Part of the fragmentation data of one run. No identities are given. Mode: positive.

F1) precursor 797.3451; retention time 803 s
strong (>30%): 797.344
medium (5-30%): 409.166 410.166 411.170 785.514 790.716 795.401 795.495 795.553 795.614

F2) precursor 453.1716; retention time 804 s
strong (>30%): 453.173
medium (5-30%): 433.288
weak (<5%): 253.098 309.194 322.186 333.092 333.124 340.684 420.897 421.121

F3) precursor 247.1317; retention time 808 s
strong (>30%): 247.131
medium (5-30%): 189.054 201.077 214.918 214.943 215.095 230.015
weak (<5%): 160.034 214.985 229.009

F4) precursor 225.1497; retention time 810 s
strong (>30%): 225.149
medium (5-30%): 189.162 192.843 192.939
weak (<5%): 192.999 206.920 207.139

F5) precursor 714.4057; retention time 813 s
strong (>30%): 714.407
medium (5-30%): 707.713 709.116 709.782 710.286 710.689 711.172 712.551 712.642 712.750

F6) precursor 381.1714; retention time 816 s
strong (>30%): 381.171
medium (5-30%): 365.264
weak (<5%): 286.167 348.892 349.201 349.276 362.699 362.897 364.242 369.239

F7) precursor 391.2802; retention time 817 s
strong (>30%): 391.286
medium (5-30%): 149.023 261.155 265.164 279.161 358.935 373.297
weak (<5%): 115.038 167.035 358.826

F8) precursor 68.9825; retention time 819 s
strong (>30%): 68.982 69.069
medium (5-30%): 69.079 69.163 69.328
weak (<5%): 69.114

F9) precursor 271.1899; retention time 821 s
strong (>30%): 271.189
medium (5-30%): 141.017 238.990 239.110
weak (<5%): 125.134 135.117 198.117 219.121 224.951 238.965

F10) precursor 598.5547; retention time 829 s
strong (>30%): 598.558
medium (5-30%): 163.082 404.824 536.930 593.734 593.824
weak (<5%): 296.262 513.900 575.985 579.936

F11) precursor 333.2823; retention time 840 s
strong (>30%): 333.281
weak (<5%): 137.056 265.184 300.920 300.957 301.018 301.131 302.103 320.148

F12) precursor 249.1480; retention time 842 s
strong (>30%): 70.064 97.098 133.103 137.060 184.955
medium (5-30%): 170.950 184.974

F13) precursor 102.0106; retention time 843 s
strong (>30%): 69.985 102.010
medium (5-30%): 68.983
weak (<5%): 69.015 70.024

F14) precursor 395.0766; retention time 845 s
strong (>30%): 395.076
medium (5-30%): 378.775 379.276
weak (<5%): 349.113 363.122 377.141 377.830 379.462 379.771 386.670

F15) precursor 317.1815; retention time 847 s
strong (>30%): 299.188 300.262
medium (5-30%): 211.171 241.117 249.079 263.109 283.952 284.938 284.966 299.953

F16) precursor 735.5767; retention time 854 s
strong (>30%): 735.577
weak (<5%): 184.074 513.917 695.957 703.035 709.226 712.143 732.272 732.814 732.898

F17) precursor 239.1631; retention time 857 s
strong (>30%): 132.884 161.048 239.166
medium (5-30%): 85.101 111.012 151.106 161.019 207.955 222.007

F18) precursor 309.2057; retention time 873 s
strong (>30%): 309.207
medium (5-30%): 221.139
weak (<5%): 109.102 161.090 177.106 193.121 213.066 277.102 277.123 291.911

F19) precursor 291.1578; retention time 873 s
strong (>30%): 107.084 133.086 197.028 197.893 226.905 226.962 236.885 240.923 243.252 291.155

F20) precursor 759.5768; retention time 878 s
strong (>30%): 759.574
medium (5-30%): 184.071 352.708 665.383 695.225 723.796 751.681 752.048 754.768
weak (<5%): 80.047

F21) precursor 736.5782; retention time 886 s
strong (>30%): 736.577
weak (<5%): 133.082 184.071 188.105 541.078 712.735 714.974 729.434 730.035 730.726

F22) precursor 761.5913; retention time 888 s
strong (>30%): 761.590
weak (<5%): 71.072 184.071 623.670 632.727 669.779 687.636 749.182 756.263 756.589

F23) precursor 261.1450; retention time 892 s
strong (>30%): 197.086 229.112 261.142
medium (5-30%): 199.171 244.194
weak (<5%): 229.036 243.092

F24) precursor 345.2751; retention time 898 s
strong (>30%): 345.276
medium (5-30%): 226.217 247.170 313.186
weak (<5%): 120.967 294.887 300.212 309.237 310.134 312.920

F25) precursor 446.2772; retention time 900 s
strong (>30%): 446.277
medium (5-30%): 429.250
weak (<5%): 323.881 365.246 383.254 397.009 412.500 415.093 415.184 430.314

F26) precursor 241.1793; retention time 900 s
strong (>30%): 81.031
medium (5-30%): 110.070 153.088
weak (<5%): 81.077 84.958 135.119 166.940 176.924 190.964 197.108

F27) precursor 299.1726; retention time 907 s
strong (>30%): 183.093 211.087
medium (5-30%): 253.134
weak (<5%): 107.059 133.038 189.158 194.078 210.079 212.091 238.116

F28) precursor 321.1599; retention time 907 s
strong (>30%): 95.085 321.157
medium (5-30%): 57.034 97.026 160.991 187.154 266.882 275.206 285.117 303.256

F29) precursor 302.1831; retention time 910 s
strong (>30%): 302.186
medium (5-30%): 57.071 85.063 88.952 106.038 106.089 231.043 242.246 256.263 284.296

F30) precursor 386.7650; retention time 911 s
strong (>30%): 86.097 295.196
medium (5-30%): 135.081 293.179 296.198
weak (<5%): 161.027 162.949 191.141 308.914 313.122

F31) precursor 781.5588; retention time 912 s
strong (>30%): 781.557
medium (5-30%): 744.974 776.711
weak (<5%): 146.979 523.039 722.795 735.712 749.973 764.278 767.333

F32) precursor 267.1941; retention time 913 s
strong (>30%): 267.194
medium (5-30%): 249.144
weak (<5%): 99.119

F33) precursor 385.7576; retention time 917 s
strong (>30%): 385.757
weak (<5%): 217.022 257.150 267.163 293.173 295.197 313.211 337.123 339.191 353.995

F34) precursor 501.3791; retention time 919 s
strong (>30%): 501.380
medium (5-30%): 57.072 185.040 253.145 271.200 351.133 357.655 361.275 404.069 469.113

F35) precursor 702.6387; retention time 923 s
strong (>30%): 332.334 333.337
medium (5-30%): 334.341
weak (<5%): 92.056 241.273 335.344

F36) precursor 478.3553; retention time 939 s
strong (>30%): 256.266 478.353
medium (5-30%): 149.024 249.111
weak (<5%): 71.084 89.061 133.087 193.049 239.236 257.269

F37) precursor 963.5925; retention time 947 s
strong (>30%): 685.438
medium (5-30%): 301.143 686.444
weak (<5%): 70.068 482.509 935.827

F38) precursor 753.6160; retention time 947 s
strong (>30%): 301.143 475.463 695.464
medium (5-30%): 86.096 146.984 302.148 478.330 479.337 549.490 571.473

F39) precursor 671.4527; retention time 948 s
strong (>30%): 393.300
medium (5-30%): 301.143 394.305
weak (<5%): 86.097 125.001 133.087 296.184 302.148 509.687 655.037

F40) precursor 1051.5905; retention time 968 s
strong (>30%): 475.462 599.118
medium (5-30%): 476.468 600.121
weak (<5%): 476.069 505.767 734.576 756.547 782.563

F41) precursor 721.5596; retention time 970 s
strong (>30%): 721.560
medium (5-30%): 184.076
weak (<5%): 81.978 126.001 148.892 297.183 599.116 600.116 701.628 709.080

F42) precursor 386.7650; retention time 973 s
strong (>30%): 295.196
medium (5-30%): 86.097 163.016 296.202
weak (<5%): 57.071 84.088 222.019 268.142 293.177 323.226

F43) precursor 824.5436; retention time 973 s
strong (>30%): 697.477 756.553
medium (5-30%): 86.097 146.982 478.332 551.503 573.489 757.551
weak (<5%): 505.300 758.542

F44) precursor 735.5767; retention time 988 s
strong (>30%): 184.074
medium (5-30%): 185.077 735.575
weak (<5%): 184.125

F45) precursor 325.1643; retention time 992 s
strong (>30%): 84.959 325.164
medium (5-30%): 64.975 97.062 109.102 227.201 267.961 275.183 278.949
weak (<5%): 163.147

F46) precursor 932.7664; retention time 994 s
strong (>30%): 270.317
medium (5-30%): 551.336 607.391 663.453
weak (<5%): 133.087 217.124 271.322 425.452 495.274 664.459

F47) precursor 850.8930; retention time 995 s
strong (>30%): 425.448 426.453
medium (5-30%): 685.596 782.566
weak (<5%): 57.068 425.409 724.499 783.565 805.548

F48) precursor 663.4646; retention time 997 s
strong (>30%): 495.266 551.332 607.397
medium (5-30%): 57.070 89.058 133.089 190.120 277.214 327.079 552.340

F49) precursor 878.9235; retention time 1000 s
strong (>30%): 425.448 426.454 453.480 454.484
weak (<5%): 89.060 296.030 351.372 411.170 471.260 781.555

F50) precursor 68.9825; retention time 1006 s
strong (>30%): 68.984

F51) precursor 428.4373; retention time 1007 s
strong (>30%): 428.439
medium (5-30%): 214.218 340.350 396.414 412.772
weak (<5%): 73.048 351.256 353.055 395.405 396.164

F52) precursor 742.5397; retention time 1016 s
strong (>30%): 742.539
medium (5-30%): 728.525
weak (<5%): 86.098 559.463 663.452 668.716 692.084 729.513 732.555 740.821

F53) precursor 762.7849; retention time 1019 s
strong (>30%): 184.075 425.449
medium (5-30%): 185.078 186.078 426.452
weak (<5%): 478.332

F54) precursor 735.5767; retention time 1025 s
strong (>30%): 184.074
medium (5-30%): 185.079 735.576
weak (<5%): 184.138

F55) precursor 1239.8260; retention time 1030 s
strong (>30%): 1239.826
medium (5-30%): 704.549 754.541 755.544 756.555 1209.704
weak (<5%): 167.014 397.299 734.579 1091.647

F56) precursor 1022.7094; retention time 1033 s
strong (>30%): 697.482 756.554
medium (5-30%): 146.982 184.076 478.332 573.486 757.555
weak (<5%): 551.502 685.440 698.477

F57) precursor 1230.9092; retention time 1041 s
strong (>30%): 184.074 734.571 735.573 1230.909
medium (5-30%): 104.107 496.342 497.340
weak (<5%): 56.050 185.077 736.578

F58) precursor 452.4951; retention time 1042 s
strong (>30%): 452.496
weak (<5%): 261.852 284.174 354.729 420.081 435.367 435.713 436.269 436.323 443.272

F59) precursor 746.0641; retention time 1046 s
strong (>30%): 184.075 478.331
medium (5-30%): 86.095 146.982 185.076 479.336 551.507 697.480 698.480 734.574

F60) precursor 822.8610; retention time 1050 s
strong (>30%): 341.353 342.358 481.512 482.515
medium (5-30%): 85.102 184.073 502.328 695.462 754.536 755.533

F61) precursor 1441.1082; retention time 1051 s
strong (>30%): 184.074 735.578 1441.106
medium (5-30%): 185.076 706.538 707.546 734.574 756.555
weak (<5%): 124.999 126.004

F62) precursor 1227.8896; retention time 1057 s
strong (>30%): 184.075 496.342 732.555 1227.893
medium (5-30%): 86.101 104.106 478.329 510.352 733.557
weak (<5%): 117.089

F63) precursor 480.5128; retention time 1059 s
strong (>30%): 480.516
weak (<5%): 97.101 268.302 339.296 435.186 464.652 477.321

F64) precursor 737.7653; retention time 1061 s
strong (>30%): 184.075 185.078 186.079 369.386
medium (5-30%): 370.392
weak (<5%): 85.102 86.097 87.099 186.222 187.084

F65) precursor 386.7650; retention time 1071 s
strong (>30%): 295.196
medium (5-30%): 86.096 163.017 293.180 296.200
weak (<5%): 97.104 130.158 166.064 294.184 321.218

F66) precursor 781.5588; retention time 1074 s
strong (>30%): 781.559
weak (<5%): 71.075 713.897 740.593 745.405 749.326 751.223 754.527 773.084 776.173

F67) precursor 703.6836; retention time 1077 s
strong (>30%): 184.074 335.305 391.367
medium (5-30%): 71.048 81.069 185.077 336.304 423.903 614.390
weak (<5%): 392.370

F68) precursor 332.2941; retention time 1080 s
strong (>30%): 83.084 91.054 332.299
medium (5-30%): 240.268 250.168 257.894 267.943 268.925 271.029 301.204

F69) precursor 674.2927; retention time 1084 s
strong (>30%): 111.045 135.083 621.579 656.944 674.295
medium (5-30%): 79.053 95.047 101.062 293.184 304.684

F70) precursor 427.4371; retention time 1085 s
strong (>30%): 427.435
medium (5-30%): 395.406 411.764
weak (<5%): 60.078 297.295 339.347 349.139 362.955 394.972 396.395

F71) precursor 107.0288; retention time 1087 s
strong (>30%): 74.931 107.028
medium (5-30%): 59.007 77.018 84.960 93.012
weak (<5%): 80.975 81.965 85.965

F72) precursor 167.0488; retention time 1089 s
strong (>30%): 58.944 84.960 88.953 104.949 105.011
medium (5-30%): 62.981 74.929 102.933 107.046 116.962

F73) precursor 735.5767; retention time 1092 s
strong (>30%): 184.075
medium (5-30%): 185.079 735.575
weak (<5%): 131.082 171.116 221.128 387.423 479.282

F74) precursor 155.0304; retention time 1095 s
strong (>30%): 123.004 155.030
medium (5-30%): 95.008 122.929
weak (<5%): 84.960 127.036 145.943

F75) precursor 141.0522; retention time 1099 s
strong (>30%): 79.014
medium (5-30%): 59.008 68.981 76.930 76.997 78.965 82.960 89.020 109.025 118.923

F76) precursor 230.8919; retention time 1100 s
strong (>30%): 84.960 154.950 156.890 173.048 198.941
medium (5-30%): 97.066 112.898 138.965 150.961 198.983

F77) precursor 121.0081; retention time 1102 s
strong (>30%): 88.953 121.006
medium (5-30%): 56.942 86.952 89.018 91.033 93.015
weak (<5%): 75.001 103.000 107.029

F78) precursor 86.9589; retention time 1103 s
strong (>30%): 54.946 55.003 56.939 57.019 58.953 86.958
weak (<5%): 58.987

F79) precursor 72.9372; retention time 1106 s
strong (>30%): 55.018 55.053 71.370 72.938
medium (5-30%): 70.712
weak (<5%): 55.529

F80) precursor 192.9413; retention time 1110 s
strong (>30%): 84.960
medium (5-30%): 63.025 130.011 131.009 134.917 151.918 151.961 160.984 161.011 192.940

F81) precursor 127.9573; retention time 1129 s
strong (>30%): 71.966 95.004 96.012 97.945 97.985 104.933 109.023 110.028 118.973 127.956

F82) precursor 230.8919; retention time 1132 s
strong (>30%): 156.894 198.941 198.984 214.914
medium (5-30%): 84.958 142.998 180.932 180.975 194.987 212.921

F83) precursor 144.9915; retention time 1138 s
strong (>30%): 84.960 144.990
medium (5-30%): 98.938 98.955 100.932 101.012 101.985 135.929
weak (<5%): 81.959 88.908

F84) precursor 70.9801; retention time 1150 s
strong (>30%): 70.981
medium (5-30%): 56.997
weak (<5%): 50.986 53.041

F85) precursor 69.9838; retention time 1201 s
strong (>30%): 69.045 69.982

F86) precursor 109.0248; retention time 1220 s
strong (>30%): 79.014 109.025
medium (5-30%): 60.987 86.980 90.979 107.008
weak (<5%): 75.001 80.993 87.935 101.010

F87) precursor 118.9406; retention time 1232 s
strong (>30%): 101.009 118.944
medium (5-30%): 86.959 100.932
weak (<5%): 56.942 62.982 68.982 90.903 90.948 90.985

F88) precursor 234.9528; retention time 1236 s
strong (>30%): 56.964 86.993 116.931 122.969 170.936 190.947 198.934 204.890 206.928 216.937

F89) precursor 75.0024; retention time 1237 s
strong (>30%): 75.001
medium (5-30%): 59.854

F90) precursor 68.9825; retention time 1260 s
strong (>30%): 59.967 68.985

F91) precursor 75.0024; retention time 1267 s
strong (>30%): 75.002
medium (5-30%): 56.968

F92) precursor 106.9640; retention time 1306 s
strong (>30%): 59.007 75.003 88.953
medium (5-30%): 58.970 60.987 70.981 77.018 78.983 78.997 89.018

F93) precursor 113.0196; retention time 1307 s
strong (>30%): 84.959 95.010 113.019
medium (5-30%): 77.001 92.994
weak (<5%): 69.002 75.000 95.074

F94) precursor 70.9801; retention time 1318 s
strong (>30%): 70.981
medium (5-30%): 53.038

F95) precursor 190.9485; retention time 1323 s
strong (>30%): 84.960 124.966 128.944 140.958 154.976 172.936
medium (5-30%): 122.945 126.946 148.945 156.943

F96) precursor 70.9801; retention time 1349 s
strong (>30%): 70.980
medium (5-30%): 56.965

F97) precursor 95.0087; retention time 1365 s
strong (>30%): 95.009
medium (5-30%): 60.986 64.996 92.992
weak (<5%): 69.980 74.998 76.927 76.938

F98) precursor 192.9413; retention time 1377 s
strong (>30%): 192.941
medium (5-30%): 84.957 102.948 146.974 161.020 166.970 174.977 175.008 178.904 183.901

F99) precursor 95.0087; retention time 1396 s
strong (>30%): 95.008
medium (5-30%): 76.965 77.000 92.994
weak (<5%): 60.986 75.002 76.927

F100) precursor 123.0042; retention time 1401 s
strong (>30%): 95.010 123.003
medium (5-30%): 86.995
weak (<5%): 75.002 77.000 86.955 90.977 94.956 104.973 105.002

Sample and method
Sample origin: Mus musculus
Acquired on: 6545 Q-TOF LC/MS
Latitude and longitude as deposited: 40.00 N, 83.02 W
Extract: chloroform-methanol-water (1:3:1)
Health: ARDS model
Material: bronchoalveolar lavage fluid
Treatment: LPS ARDS plus IL10 engineered EVs
Title: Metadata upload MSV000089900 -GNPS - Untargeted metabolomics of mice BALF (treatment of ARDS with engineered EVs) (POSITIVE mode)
